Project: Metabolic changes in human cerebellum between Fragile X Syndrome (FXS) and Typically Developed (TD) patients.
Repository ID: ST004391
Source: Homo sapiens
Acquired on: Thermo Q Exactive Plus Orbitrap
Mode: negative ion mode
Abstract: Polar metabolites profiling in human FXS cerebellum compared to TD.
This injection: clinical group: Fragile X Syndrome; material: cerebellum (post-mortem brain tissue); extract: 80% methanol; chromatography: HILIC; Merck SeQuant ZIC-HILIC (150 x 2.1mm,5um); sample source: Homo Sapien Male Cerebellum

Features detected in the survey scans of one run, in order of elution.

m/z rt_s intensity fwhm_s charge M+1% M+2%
145.050 5 5.5e4 6 - - -
151.050 7 2.0e4 16 - - -
209.001 7 2.0e4 10 - - -
105.045 11 5.3e4 9 - - -
138.066 11 4.9e4 6 - - -
111.055 11 4.4e4 6 - - -
162.066 11 3.7e4 4 - - -
114.018 11 3.0e4 10 - - -
100.039 11 2.8e4 6 - - -
110.035 11 2.7e4 4 - - -
184.061 11 2.3e4 9 - - -
108.020 11 2.1e4 6 - - -
113.034 11 2.1e4 9 - - -
144.056 11 2.0e4 7 - - -
189.077 13 2.3e4 7 - - -
113.060 13 2.2e4 19 - - -
97.028 14 3.2e4 6 - - -
100.984 17 1.1e5 15 - - -
134.894 20 1.6e5 19 - - -
168.102 21 1.9e4 15 - - -
150.066 23 7.2e4 37 - - -
131.035 23 6.6e4 6 - - -
186.078 23 6.5e4 9 - - -
147.067 23 5.4e4 10 - - -
198.078 23 4.0e4 9 - - -
187.061 23 3.4e4 10 - - -
138.066 23 3.3e4 12 - - -
149.046 23 2.7e4 6 - - -
225.089 23 2.7e4 5 - - -
255.100 23 1.9e4 6 - - -
224.093 23 1.9e4 4 - - -
220.887 24 2.5e4 4 - - -
131.035 27 5.2e4 6 - - -
162.913 30 5.0e4 19 - - -
134.894 33 1.4e5 10 - - -
97.028 33 2.5e4 26 - - -
146.060 33 1.9e4 12 - - -
147.067 35 3.5e4 13 - - -
113.034 35 2.8e4 7 - - -
145.051 36 1.4e5 7 - - -
105.045 36 6.7e4 13 - - -
131.035 36 6.1e4 6 - - -
100.039 36 2.7e4 34 - - -
173.045 36 2.6e4 12 - - -
161.045 36 2.5e4 26 - - -
137.923 36 2.3e4 34 - - -
122.024 36 2.1e4 31 - - -
113.060 36 1.9e4 23 - - -
122.032 36 1.9e4 40 - - -
82.953 39 2.3e4 22 - - -
75.007 40 1.5e5 9 - - -
125.034 40 3.5e4 16 - - -
121.028 42 1.9e5 22 - - -
91.021 42 1.8e5 38 - - -
82.028 42 9.5e4 13 - - -
92.024 42 9.1e4 6 - - -
111.055 42 5.1e4 12 - - -
95.024 42 4.3e4 16 - - -
122.035 42 4.1e4 7 - - -
110.035 42 3.7e4 6 - - -
97.039 42 3.7e4 12 - - -
131.035 42 3.4e4 7 - - -
108.019 42 2.7e4 7 - - -
189.077 42 2.0e4 9 - - -
183.138 43 2.6e4 18 - - -
209.949 43 2.0e4 7 - - -
133.991 45 2.0e5 41 - - -
220.146 45 3.5e4 18 - - -
139.006 46 3.1e4 37 - - -
122.032 48 2.1e4 12 - - -
97.028 49 3.2e4 10 - - -
172.105 49 2.3e4 12 - - -
84.008 51 1.8e5 16 - - -
156.066 51 2.0e4 25 - - -
109.039 52 2.0e5 9 - - -
136.050 52 7.4e4 10 - - -
150.066 52 6.0e4 10 - - -
131.035 52 4.9e4 7 - - -
110.035 52 3.6e4 6 - - -
111.019 52 3.4e4 7 - - -
159.102 52 2.7e4 26 - - -
200.173 52 2.2e4 53 - - -
133.991 55 1.8e5 10 - - -
75.007 58 1.6e5 53 - - -
100.984 58 1.3e5 136 - - -
131.070 58 2.8e4 41 - - -
93.016 58 1.9e4 78 - - -
171.066 59 2.0e5 6 - - -
157.051 59 2.0e5 6 - - -
163.062 59 1.8e5 6 - - -
159.067 59 1.8e5 6 - - -
105.045 59 1.8e5 6 - - -
91.021 59 1.8e5 16 - - -
186.078 59 1.8e5 6 - - -
123.055 59 1.7e5 9 - - -
130.040 59 1.7e5 6 - - -
82.028 59 1.6e5 9 - - -
122.035 59 1.5e5 6 - - -
147.067 59 1.4e5 6 - - -
82.040 59 1.4e5 6 - - -
